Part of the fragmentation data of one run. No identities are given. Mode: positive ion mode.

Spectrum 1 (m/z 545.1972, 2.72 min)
m/z 545.1981 : 100; 189.0550 : 16; 383.1510 : 6; 291.1048 : 5; 329.0714 : 5; 202.0737 : 4; 137.0612 : 4; 85.0293 : 3; 299.0599 : 3; 265.7532 : 3; 185.0442 : 3; 430.0861 : 3; 327.0616 : 3; 385.9463 : 3; 89.0610 : 3; 98.8622 : 2

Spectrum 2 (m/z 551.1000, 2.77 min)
m/z 303.0496 : 100; 304.0531 : 18; 127.0392 : 10; 161.0621 : 7; 85.0298 : 7; 303.0174 : 6; 137.0611 : 5; 159.0308 : 5; 97.0297 : 5; 109.0292 : 4; 105.0196 : 3; 145.0515 : 2

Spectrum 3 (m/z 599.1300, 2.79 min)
m/z 599.1370 : 100; 453.0784 : 76; 435.0681 : 36; 333.0367 : 35; 351.0471 : 24; 416.0952 : 21; 434.1058 : 21; 454.0813 : 19; 300.0585 : 18; 85.0299 : 17; 414.0982 : 17; 301.0657 : 15; 415.0977 : 15; 321.0419 : 14; 397.0895 : 13; 398.0927 : 13; 349.0379 : 11; 409.0587 : 11; 433.1120 : 11; 350.0421 : 10; 302.0685 : 9; 334.0434 : 6; 396.0836 : 6; 370.0948 : 6; 299.0567 : 5; 381.0639 : 5; 205.0889 : 5; 417.1058 : 5; 369.0936 : 5; 368.0920 : 4; 391.0472 : 4; 331.0737 : 4; 497.1070 : 4; 432.1048 : 4; 436.0780 : 4; 379.0461 : 4

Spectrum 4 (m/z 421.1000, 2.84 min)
m/z 291.1012 : 100; 161.0596 : 72; 137.0616 : 61; 199.0754 : 40; 323.1277 : 28; 260.0818 : 28; 259.0794 : 27; 231.0803 : 26; 292.1105 : 24; 263.1111 : 18; 133.0651 : 17; 105.0702 : 15; 276.0835 : 11; 248.0878 : 11; 324.1370 : 8; 261.0902 : 8; 291.0713 : 6; 138.0643 : 4; 162.0652 : 4; 351.1483 : 4; 203.0878 : 4; 277.0866 : 4; 295.1348 : 4; 200.0819 : 3; 89.0607 : 3; 115.0555 : 3; 224.0576 : 3; 232.0895 : 3; 264.1141 : 3; 123.1178 : 2; 133.0872 : 2; 81.0709 : 2; 333.1389 : 2; 254.0534 : 2; 295.1013 : 2; 163.0778 : 2

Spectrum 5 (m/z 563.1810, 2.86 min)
m/z 509.1480 : 100; 405.0970 : 89; 337.0701 : 81; 423.1087 : 77; 379.0815 : 73; 527.1593 : 61; 447.1060 : 53; 325.0705 : 49; 441.1188 : 40; 465.1197 : 38; 349.0719 : 38; 473.1237 : 38; 510.1498 : 36; 406.0999 : 35; 491.1374 : 33; 483.1293 : 32; 375.0938 : 30; 387.0865 : 29; 307.0608 : 28; 295.0606 : 27; 424.1133 : 27; 528.1660 : 25; 338.0798 : 24; 497.1165 : 24; 407.0831 : 24; 365.0724 : 23; 393.1042 : 23; 429.1078 : 22; 395.0833 : 21; 367.0878 : 20; 363.0930 : 19; 448.1195 : 18; 380.0932 : 18; 341.0712 : 17; 492.1447 : 17; 351.0915 : 16

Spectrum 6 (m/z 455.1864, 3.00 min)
m/z 455.1880 : 100; 191.1428 : 15; 133.1011 : 13; 293.1730 : 11; 209.1569 : 6; 137.0980 : 5; 151.1132 : 4; 107.0866 : 4; 173.1346 : 2; 121.1023 : 2; 294.1794 : 1; 202.1094 : 1; 376.3206 : 1; 123.1182 : 1; 212.0504 : 1; 114.0925 : 1; 163.1506 : 1; 101.0606 : 1; 82.9705 : 1; 285.2408 : 1; 106.8776 : 1; 105.1316 : 1

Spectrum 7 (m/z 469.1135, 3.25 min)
m/z 469.1127 : 100; 423.0716 : 24; 424.0813 : 11; 315.0551 : 7; 316.0602 : 5; 315.0888 : 5; 385.1167 : 3; 143.0953 : 3; 81.0709 : 3; 313.0775 : 3; 93.0719 : 2; 239.2088 : 2; 280.9715 : 2; 146.0983 : 2

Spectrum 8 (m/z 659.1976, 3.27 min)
m/z 331.0811 : 100; 332.0844 : 20; 497.1446 : 18; 329.0653 : 8; 315.0495 : 5; 498.1486 : 5; 151.0390 : 4; 316.0564 : 3; 333.0936 : 2; 330.0756 : 2

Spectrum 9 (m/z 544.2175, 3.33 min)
m/z 284.1491 : 100; 254.1394 : 41; 498.2177 : 33; 235.1220 : 19; 285.1566 : 11; 89.0611 : 10; 209.1060 : 8; 518.2286 : 7; 81.0708 : 6; 159.9608 : 6

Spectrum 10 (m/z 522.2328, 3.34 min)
m/z 237.0760 : 100; 191.0730 : 29; 149.0615 : 23; 177.0578 : 19; 209.0842 : 19; 238.0833 : 18; 123.1188 : 14; 131.0509 : 8; 81.0710 : 8; 202.1102 : 6; 203.1821 : 6; 181.0883 : 6; 121.0660 : 6; 237.0403 : 6; 192.0786 : 5; 162.0324 : 5; 135.1183 : 5; 148.0532 : 5; 93.0712 : 5; 102.0925 : 5; 224.1063 : 5; 95.0872 : 4; 238.0615 : 4; 408.2380 : 4; 89.0611 : 4; 298.9903 : 4; 133.0880 : 3; 177.0441 : 3; 101.0614 : 3; 390.3646 : 3; 173.0485 : 3; 126.9082 : 3

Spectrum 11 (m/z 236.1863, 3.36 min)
m/z 159.1169 : 100; 181.0885 : 52; 163.0775 : 44; 136.0541 : 43; 121.0664 : 40; 213.9260 : 39; 130.0880 : 38; 142.1246 : 37; 119.0872 : 35; 90.9778 : 34; 149.0609 : 30; 219.1400 : 29; 135.0819 : 27; 177.0569 : 20; 93.0712 : 18; 137.0614 : 17; 177.1294 : 16; 179.1080 : 15; 109.0664 : 14; 95.0503 : 13; 133.1027 : 13; 85.0299 : 12; 107.0868 : 12; 155.0723 : 11; 86.0612 : 11; 173.1350 : 11; 106.0422 : 10; 87.0458 : 10; 81.0713 : 10; 85.0660 : 9; 209.1546 : 9; 203.9430 : 9; 191.0719 : 9; 136.0370 : 9; 195.1429 : 8

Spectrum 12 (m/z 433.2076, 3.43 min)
m/z 155.0702 : 100; 433.2075 : 43; 217.1104 : 20; 173.0834 : 19; 111.0458 : 13; 156.0737 : 13; 202.1074 : 10; 83.0506 : 10; 123.1185 : 9; 389.1887 : 8; 81.0711 : 6; 129.0559 : 5; 127.0766 : 3; 101.0607 : 3; 145.0507 : 3; 102.0930 : 2

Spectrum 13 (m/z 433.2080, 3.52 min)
m/z 155.0702 : 100; 433.2071 : 33; 173.0834 : 22; 331.0807 : 19; 111.0456 : 16; 217.1105 : 14; 389.1798 : 11; 156.0760 : 10; 123.1184 : 9; 202.1104 : 8; 83.0506 : 6; 81.0711 : 5; 127.0768 : 3; 145.0506 : 2; 184.1357 : 2; 101.0608 : 2; 83.0867 : 2; 174.0870 : 2

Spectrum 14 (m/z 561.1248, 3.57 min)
m/z 561.1238 : 100; 331.0809 : 61; 332.0847 : 17; 284.0717 : 15; 501.1137 : 11; 329.0688 : 5; 89.0607 : 4; 299.0585 : 3; 330.0767 : 3; 315.0553 : 3; 432.0524 : 3; 119.8552 : 3; 505.9594 : 3; 133.0000 : 3

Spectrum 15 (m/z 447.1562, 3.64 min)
m/z 149.0597 : 100; 321.1674 : 62; 104.9939 : 43; 361.1664 : 24; 287.0594 : 19; 202.1103 : 15; 183.0285 : 9; 322.1747 : 8; 150.0641 : 7; 123.1183 : 7; 81.0711 : 7; 185.0439 : 7; 143.0958 : 5; 403.1803 : 5; 362.1708 : 5; 289.8093 : 4; 102.0921 : 4; 334.2953 : 4; 243.0532 : 4; 209.9979 : 4; 81.9973 : 4; 119.0666 : 3; 100.1028 : 3

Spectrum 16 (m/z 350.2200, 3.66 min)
m/z 202.1073 : 100; 123.1185 : 67; 143.0957 : 58; 81.0713 : 56; 145.0511 : 40; 101.0611 : 23; 284.1910 : 19; 99.0453 : 18; 95.0868 : 16; 84.0820 : 16; 102.0923 : 15; 90.9780 : 14; 216.1244 : 14; 111.0815 : 13; 243.1487 : 12; 86.0613 : 12; 108.9120 : 11; 332.6718 : 11; 266.1909 : 11; 226.7410 : 10; 97.9798 : 10

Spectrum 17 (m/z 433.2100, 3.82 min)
m/z 155.0703 : 100; 433.2070 : 42; 173.0810 : 21; 217.1106 : 17; 111.0458 : 13; 156.0740 : 12; 331.0808 : 10; 389.1871 : 8; 83.0505 : 7; 123.1188 : 7; 97.0299 : 6; 129.0565 : 6; 127.0407 : 5; 202.1103 : 5; 81.0712 : 5; 127.0765 : 4; 85.0294 : 4; 113.0611 : 3; 105.0193 : 3; 151.1133 : 2; 99.0457 : 2

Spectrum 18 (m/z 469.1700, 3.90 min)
m/z 469.1743 : 100; 102.0930 : 55; 423.0804 : 40; 123.1180 : 30; 202.1100 : 16; 315.0554 : 15; 81.0712 : 14; 302.0485 : 11; 412.2186 : 10; 100.9510 : 10; 379.9992 : 9; 91.0077 : 8

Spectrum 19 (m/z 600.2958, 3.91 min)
m/z 453.2419 : 100; 282.1524 : 32; 454.2445 : 32; 384.1711 : 27; 270.1030 : 14; 168.0843 : 12; 385.1765 : 12; 350.2139 : 11; 368.2242 : 9; 81.0705 : 8; 275.2014 : 7; 455.2427 : 7; 231.0439 : 7; 95.0870 : 5; 283.1607 : 5; 525.2752 : 4; 216.0598 : 4; 331.0872 : 4; 453.1839 : 4; 173.1346 : 4; 114.0383 : 4; 93.0710 : 4; 107.0867 : 4; 271.1133 : 3; 147.1183 : 3; 133.1023 : 3

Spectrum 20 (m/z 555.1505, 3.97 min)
m/z 177.0546 : 100; 331.0813 : 53; 555.1515 : 39; 329.0664 : 30; 284.0730 : 26; 299.0601 : 21; 145.0302 : 16; 332.0877 : 12; 169.0515 : 8; 312.0661 : 8; 330.0769 : 7; 315.0538 : 6; 90.9779 : 5; 311.0573 : 4; 277.8407 : 4; 149.1308 : 4; 95.0560 : 4; 80.1148 : 4; 150.8058 : 4

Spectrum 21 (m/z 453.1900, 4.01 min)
m/z 453.1880 : 100; 202.1097 : 2; 413.2736 : 1; 123.1182 : 1; 101.0606 : 1; 81.0711 : 1; 218.9615 : 1; 309.0682 : 1; 216.9833 : 1; 124.1588 : 1

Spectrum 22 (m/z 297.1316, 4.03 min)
m/z 297.1306 : 100; 133.0648 : 17; 232.9315 : 7; 123.1184 : 7; 250.9415 : 7; 251.1287 : 5; 225.1120 : 4; 81.0710 : 3; 95.0867 : 3; 202.1095 : 3; 84.9610 : 2; 87.0457 : 2; 103.0763 : 2; 253.7744 : 1; 105.0713 : 1; 83.8932 : 1

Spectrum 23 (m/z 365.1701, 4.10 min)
m/z 146.9838 : 100; 265.0806 : 94; 247.0705 : 61; 164.9950 : 18; 123.1184 : 13; 266.0884 : 11; 321.1477 : 11; 90.9777 : 6; 81.0710 : 6; 202.1093 : 6; 248.0776 : 5; 145.0510 : 4; 221.0570 : 4; 147.1665 : 3; 95.0874 : 3; 88.9943 : 3

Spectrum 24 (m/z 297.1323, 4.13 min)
m/z 133.0666 : 100; 297.1310 : 78; 232.9276 : 24; 250.9424 : 17; 134.0695 : 6; 159.0825 : 5; 123.1179 : 4; 81.0710 : 4; 93.0714 : 4; 95.0865 : 4; 105.0713 : 4; 84.9610 : 4; 107.0867 : 3; 204.9350 : 3; 251.1285 : 3; 83.0874 : 3; 281.1784 : 3; 79.0552 : 3; 143.0956 : 3; 123.0816 : 3; 89.0613 : 3; 264.3177 : 3; 225.1113 : 2; 110.1067 : 2

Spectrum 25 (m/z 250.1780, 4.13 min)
m/z 250.1820 : 100; 86.0613 : 6; 81.0713 : 6; 107.0865 : 6; 121.1025 : 5; 133.0664 : 5; 135.0814 : 4; 149.1340 : 4; 93.0709 : 4; 123.0820 : 4; 109.0666 : 3; 87.0451 : 3; 247.0883 : 3; 149.1472 : 3

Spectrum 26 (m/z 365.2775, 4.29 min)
m/z 307.2716 : 100; 126.0527 : 94; 262.2139 : 76; 240.2320 : 48; 308.2755 : 21; 263.2170 : 17; 241.2355 : 12; 319.1472 : 5; 127.0576 : 5; 123.1183 : 4; 262.1886 : 4; 81.0711 : 4; 202.1087 : 3

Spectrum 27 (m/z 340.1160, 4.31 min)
m/z 340.1153 : 100; 123.1184 : 5; 317.1093 : 5; 202.1098 : 5; 81.0711 : 5; 299.0958 : 2; 319.1473 : 2; 90.9776 : 2; 83.0867 : 1; 95.0867 : 1; 121.1026 : 1; 101.0968 : 1; 107.0501 : 1; 145.0506 : 1; 76.9308 : 1; 103.9803 : 1

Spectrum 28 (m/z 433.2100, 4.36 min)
m/z 155.0702 : 100; 433.2068 : 29; 173.0807 : 18; 111.0443 : 16; 217.1072 : 15; 156.0738 : 10; 129.0561 : 6; 123.1183 : 6; 389.1884 : 5; 83.0506 : 5; 399.2433 : 3; 227.1301 : 2; 127.0766 : 2; 81.0711 : 2; 202.1094 : 2

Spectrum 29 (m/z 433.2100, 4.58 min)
m/z 155.0702 : 100; 433.2151 : 32; 403.1022 : 27; 173.0833 : 19; 217.1070 : 15; 111.0445 : 12; 156.0759 : 11; 389.1809 : 10; 404.1135 : 8; 127.0771 : 6; 129.0564 : 5; 83.0503 : 5; 418.1297 : 4; 133.0660 : 4; 202.1095 : 3; 123.1184 : 3; 81.0712 : 3; 217.0883 : 2; 90.9778 : 2; 143.0954 : 2; 390.1889 : 2

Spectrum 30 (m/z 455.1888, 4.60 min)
m/z 455.1886 : 100; 133.0648 : 33; 123.0815 : 1; 123.1176 : 1; 362.6831 : 1; 262.1264 : 1; 95.0866 : 1; 123.9009 : 1

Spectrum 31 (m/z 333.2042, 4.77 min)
m/z 333.2029 : 100; 81.0711 : 12; 123.1184 : 11; 87.0450 : 7; 202.1096 : 4; 109.1022 : 4; 289.1516 : 4; 137.0612 : 3; 289.1826 : 3; 187.1515 : 3; 192.1101 : 3; 145.0506 : 3; 84.0820 : 3; 95.0866 : 3; 201.1652 : 3; 107.0865 : 2; 167.0714 : 2; 297.9376 : 2

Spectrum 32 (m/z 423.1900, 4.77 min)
m/z 90.9781 : 100; 123.1181 : 77; 220.9366 : 51; 202.1100 : 44; 81.0711 : 35; 355.1921 : 32; 195.1020 : 31; 288.9256 : 30; 347.7128 : 30; 323.0406 : 30; 184.1346 : 28; 303.7512 : 24; 138.9419 : 22

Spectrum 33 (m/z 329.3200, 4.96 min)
m/z 268.2633 : 100; 269.2667 : 23; 329.3165 : 11; 95.0863 : 3; 81.0712 : 2

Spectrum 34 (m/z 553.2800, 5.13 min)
m/z 553.2756 : 100; 81.0711 : 10; 89.0610 : 8; 95.0865 : 6; 133.0866 : 5; 123.1177 : 5; 131.0866 : 5; 145.1022 : 5; 151.0251 : 5; 125.0981 : 4; 359.3714 : 4; 102.9480 : 4; 204.2235 : 4

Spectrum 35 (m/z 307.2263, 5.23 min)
m/z 111.0443 : 100; 81.0704 : 69; 95.0860 : 62; 93.0704 : 62; 107.0858 : 61; 121.1014 : 57; 119.0857 : 55; 105.0703 : 52; 275.2002 : 52; 133.1013 : 42; 109.1015 : 41; 91.0547 : 41; 89.0602 : 40; 147.1186 : 36; 159.1189 : 36; 145.1014 : 34; 79.0549 : 31; 151.0985 : 30; 131.0872 : 30; 135.1168 : 29; 123.0806 : 28; 98.9846 : 28; 289.2214 : 28; 95.0507 : 27; 97.0653 : 23; 109.0651 : 23; 123.1170 : 19; 83.0861 : 19; 171.1192 : 18; 149.0981 : 17; 149.1345 : 17; 161.1346 : 16; 125.0977 : 16; 121.0666 : 15; 187.1506 : 15; 135.0821 : 15

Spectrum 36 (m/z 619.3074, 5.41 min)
m/z 619.3097 : 100; 499.3602 : 13; 89.0602 : 8; 133.0877 : 5; 500.3644 : 4; 540.4583 : 2; 539.3651 : 2; 287.0602 : 1; 85.1026 : 1; 142.9402 : 1; 239.0905 : 1; 177.1142 : 1; 265.1062 : 1; 121.1021 : 1; 515.3660 : 1

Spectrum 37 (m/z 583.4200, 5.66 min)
m/z 119.0857 : 100; 145.1011 : 94; 89.0602 : 80; 121.1013 : 78; 133.1012 : 77; 221.1570 : 71; 157.1012 : 71; 583.4161 : 67; 107.0859 : 61; 105.0714 : 57; 171.1168 : 56; 93.0703 : 54; 95.0860 : 52; 165.0911 : 50; 159.1167 : 49; 131.0858 : 47; 173.1324 : 44; 81.0705 : 44; 209.1325 : 44; 133.0861 : 41; 183.1167 : 37; 143.0856 : 37; 109.1015 : 37; 135.1168 : 36; 147.1169 : 35; 185.1323 : 35; 169.1035 : 31; 181.1224 : 30; 197.1323 : 30; 195.1198 : 29; 203.1459 : 29; 123.0808 : 25; 175.1506 : 24; 163.1138 : 24; 223.1517 : 24; 187.1509 : 24

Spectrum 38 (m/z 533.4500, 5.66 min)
m/z 143.0161 : 100; 115.0214 : 28; 89.0061 : 25; 144.0195 : 14; 329.2142 : 12; 145.0117 : 10; 161.0266 : 6; 330.2174 : 6; 117.0172 : 3; 116.0251 : 3; 91.0019 : 2

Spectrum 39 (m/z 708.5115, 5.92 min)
m/z 495.2656 : 100; 439.2030 : 55; 551.3281 : 50; 607.3907 : 49; 496.2690 : 41; 663.4531 : 38; 383.1404 : 30; 608.3940 : 26; 552.3317 : 23; 664.4567 : 22; 440.2063 : 20; 327.0775 : 12; 384.1440 : 8; 497.2719 : 6; 609.3973 : 5; 665.4598 : 5; 553.3353 : 4; 328.0823 : 2; 441.2093 : 2

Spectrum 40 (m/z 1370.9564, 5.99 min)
m/z 495.2655 : 100; 663.4529 : 77; 551.3279 : 53; 607.3907 : 52; 439.2029 : 44; 664.4563 : 35; 496.2688 : 29; 608.3937 : 21; 552.3315 : 20; 383.1402 : 16; 440.2061 : 12; 708.5104 : 8; 327.0773 : 5; 665.4593 : 4; 384.1436 : 4; 709.5137 : 3; 497.2722 : 2

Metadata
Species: Zea mays
Acquired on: Q-Exactive
Health: infected
Method: Q-Exactive LC-MS/MS
Data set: 3D-Maize I
